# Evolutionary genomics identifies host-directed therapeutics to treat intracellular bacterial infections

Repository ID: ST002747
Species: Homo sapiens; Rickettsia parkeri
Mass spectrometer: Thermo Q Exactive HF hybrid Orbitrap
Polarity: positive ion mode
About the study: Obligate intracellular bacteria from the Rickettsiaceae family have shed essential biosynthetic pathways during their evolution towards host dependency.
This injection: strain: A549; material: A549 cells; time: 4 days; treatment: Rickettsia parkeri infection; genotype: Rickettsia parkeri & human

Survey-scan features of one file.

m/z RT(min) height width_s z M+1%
845.933 9.68 3.0e5 2 - -
270.661 9.68 2.6e5 2 - -
100.076 9.69 2.0e6 16 - -
243.109 9.69 1.3e6 3 - -
484.754 9.69 1.0e6 3 2 52
524.940 9.69 7.8e5 2 3 56
630.528 9.69 6.1e5 2 - -
768.122 9.69 4.4e5 5 - -
525.107 9.69 4.1e5 4 - -
472.073 9.69 3.6e5 5 - -
277.152 9.69 3.4e5 5 - -
219.134 9.69 3.2e5 3 - -
777.267 9.69 3.0e5 3 - -
590.825 9.69 2.8e5 2 - -
612.015 9.69 2.6e5 2 3 100
345.106 9.70 2.4e6 3 1 11
321.221 9.70 1.7e6 3 2 33
629.927 9.70 1.6e6 2 - -
630.128 9.70 1.2e6 3 - -
787.157 9.70 8.6e5 2 2 48
630.328 9.70 8.2e5 3 - -
525.441 9.70 6.6e5 2 - -
401.236 9.70 6.3e5 3 3 55
629.727 9.70 6.3e5 3 1 59
786.906 9.70 4.6e5 3 2 140
260.168 9.70 3.3e5 3 - -
584.862 9.70 2.7e5 2 - -
845.765 9.70 2.5e5 4 3 180
184.121 9.71 4.9e5 7 - -
250.093 9.71 4.1e5 3 - -
359.192 9.71 3.8e5 3 - -
214.074 9.71 3.2e5 13 - -
248.666 9.71 1.5e6 3 2 35
61.040 9.71 9.3e5 38 - -
304.187 9.71 7.8e5 3 - -
395.109 9.71 4.1e5 4 - -
298.097 9.71 3.7e5 4 - -
374.129 9.71 3.3e5 3 - -
314.668 9.71 2.9e5 3 - -
664.712 9.71 2.6e5 3 3 113
288.679 9.72 6.1e5 3 2 24
248.088 9.72 5.8e5 2 - -
651.245 9.72 5.7e5 2 - -
321.706 9.72 4.9e5 2 - -
370.730 9.72 4.7e5 2 2 36
496.324 9.72 4.0e5 4 - -
634.219 9.72 3.7e5 2 - -
454.155 9.72 3.6e5 3 - -
292.102 9.72 3.6e5 3 - -
102.055 9.72 2.6e5 3 - -
271.686 9.72 2.5e5 2 - -
446.236 9.73 3.8e5 2 - -
572.323 9.73 3.5e5 2 3 112
735.272 9.73 3.0e5 2 - -
820.692 9.73 2.5e5 5 - -
248.160 9.73 2.7e6 4 1 9
213.098 9.73 7.0e5 4 - -
531.299 9.73 4.7e5 3 2 57
284.135 9.74 1.5e6 3 1 13
406.248 9.74 1.4e6 3 2 47
747.058 9.74 2.9e5 3 3 100
401.151 9.74 2.6e5 4 - -
624.722 9.74 2.5e5 3 - -
214.146 9.74 2.5e5 17 - -
875.693 9.75 3.5e5 3 - -
146.165 9.75 2.7e5 11 - -
432.220 9.75 1.2e6 3 1 18
332.562 9.75 1.1e6 3 2 21
73.789 9.75 8.7e5 3 - -
271.103 9.75 8.5e5 4 1 12
675.942 9.75 4.5e5 3 - -
875.442 9.75 4.3e5 3 - -
73.791 9.75 4.0e5 3 - -
166.026 9.75 3.6e5 3 - -
647.373 9.75 2.9e5 3 2 101
166.030 9.75 2.4e5 3 - -
184.066 9.76 2.5e6 3 - -
136.062 9.76 2.1e6 4 1 6
393.161 9.76 6.2e5 3 1 13
349.731 9.76 5.9e5 3 2 35
676.143 9.76 5.2e5 2 - -
762.093 9.76 5.1e5 3 1 31
686.098 9.76 4.3e5 3 - -
442.763 9.76 4.3e5 3 - -
516.260 9.76 4.0e5 3 2 63
820.402 9.76 3.1e5 3 - -
347.193 9.76 2.9e5 2 - -
676.342 9.76 2.9e5 2 - -
624.321 9.76 2.5e5 3 - -
93.074 9.77 1.4e6 21 - -
90.055 9.77 6.1e5 28 - -
77.039 9.77 3.5e5 2 - -
303.177 9.78 6.5e5 3 - -
514.606 9.78 4.6e5 3 3 113
285.119 9.78 1.5e6 3 1 11
305.182 9.78 1.1e6 3 - -
680.341 9.78 6.7e5 2 2 63
179.048 9.78 6.0e5 12 - -
673.139 9.79 1.6e6 3 1 9
673.339 9.79 1.6e6 3 - -
243.109 9.79 1.4e6 3 - -
672.938 9.79 1.0e6 3 - -
673.740 9.79 6.9e5 3 - -
184.985 9.79 4.1e5 22 - -
251.166 9.79 3.3e5 3 - -
673.539 9.80 1.1e6 3 - -
270.119 9.80 6.3e5 6 - -
756.069 9.80 3.7e5 2 3 87
783.904 9.80 2.9e5 2 - -
401.061 9.80 1.3e6 2 1 12
277.139 9.80 1.1e6 3 1 11
522.939 9.80 4.7e5 3 3 94
521.067 9.80 3.8e5 3 - -
380.112 9.80 2.3e5 6 - -
225.016 9.81 2.1e6 4 1 7
278.694 9.81 2.0e6 3 2 27
243.026 9.81 1.8e6 4 1 9
127.039 9.81 1.5e6 4 1 7
220.081 9.81 8.1e5 8 1 12
283.019 9.81 7.9e5 4 - -
444.103 9.81 7.1e5 4 1 14
418.261 9.81 6.6e5 3 2 42
207.005 9.81 5.2e5 4 - -
692.893 9.82 3.4e5 3 2 64
462.264 9.82 3.0e5 3 - -
780.994 9.82 2.5e5 5 - -
715.859 9.82 1.9e6 3 2 69
262.151 9.82 1.8e6 4 1 12
289.162 9.82 1.5e6 3 1 11
275.171 9.82 1.1e6 3 1 19
77.039 9.82 5.0e5 7 - -
488.282 9.83 3.4e5 2 - -
307.703 9.83 2.9e5 4 - -
357.055 9.83 2.8e5 2 - -
342.141 9.83 2.7e5 3 - -
458.902 9.83 2.6e5 2 - -
310.009 9.84 7.8e5 3 - -
100.076 9.85 2.0e6 6 - -
489.114 9.85 1.1e6 3 1 18
503.756 9.85 3.3e5 2 - -
399.241 9.85 3.1e5 3 - -
373.544 9.85 1.1e6 3 3 61
122.081 9.85 7.2e5 8 - -
582.061 9.85 2.9e5 3 - -
118.086 9.86 1.8e6 27 - -
106.086 9.86 1.1e6 15 - -
309.182 9.86 1.1e6 2 3 32
283.164 9.86 9.2e5 3 2 25
463.270 9.86 5.8e5 3 2 50
361.183 9.86 4.4e5 3 - -
184.029 9.86 4.3e5 8 - -
206.127 9.86 4.3e5 4 - -
184.116 9.86 2.7e5 3 - -
351.665 9.86 2.6e5 2 - -
333.177 9.86 2.5e5 5 - -
196.159 9.86 2.4e5 23 - -
345.078 9.86 2.3e5 11 - -
290.146 9.87 2.2e6 3 1 12
261.156 9.87 1.1e6 3 - -
532.187 9.87 4.9e5 2 - -
356.076 9.87 4.4e5 2 - -
427.751 9.87 2.9e5 3 2 54
730.237 9.87 2.9e5 2 - -
271.103 9.87 1.7e6 3 1 11
725.282 9.87 3.3e5 3 - -
708.256 9.87 3.2e5 5 - -
510.323 9.87 3.0e5 8 - -
237.176 9.87 2.5e5 3 - -
603.572 9.87 2.3e5 4 - -
324.059 9.88 8.0e5 6 - -
392.551 9.88 7.9e5 3 3 75
603.371 9.88 4.9e5 3 - -
420.253 9.89 1.7e6 3 2 52
93.074 9.89 1.4e6 11 - -
615.154 9.89 1.0e6 3 1 22
510.524 9.89 4.9e5 6 - -
458.723 9.89 3.7e5 3 2 52
795.661 9.90 6.2e5 2 2 73
98.060 9.90 3.5e5 4 - -
264.679 9.90 3.5e5 3 2 44
144.065 9.90 1.6e6 3 1 7
262.140 9.90 1.4e6 8 - -
706.065 9.90 9.8e5 4 1 20
96.044 9.90 9.6e5 3 - -
67.564 9.90 9.3e5 2 - -
168.065 9.90 7.8e5 3 - -
436.738 9.90 6.5e5 3 2 50
311.674 9.90 6.2e5 3 2 38
126.055 9.90 6.0e5 3 - -
241.031 9.90 5.8e5 3 - -
67.565 9.90 5.0e5 2 - -
69.456 9.90 3.8e5 3 - -
152.019 9.90 3.8e5 2 - -
795.410 9.90 3.4e5 3 2 154
507.720 9.90 2.8e5 6 - -
152.023 9.90 2.8e5 2 - -
97.028 9.90 2.6e5 3 - -
467.225 9.91 8.9e5 4 2 64
630.070 9.91 7.3e5 5 1 27
405.009 9.91 4.0e5 3 - -
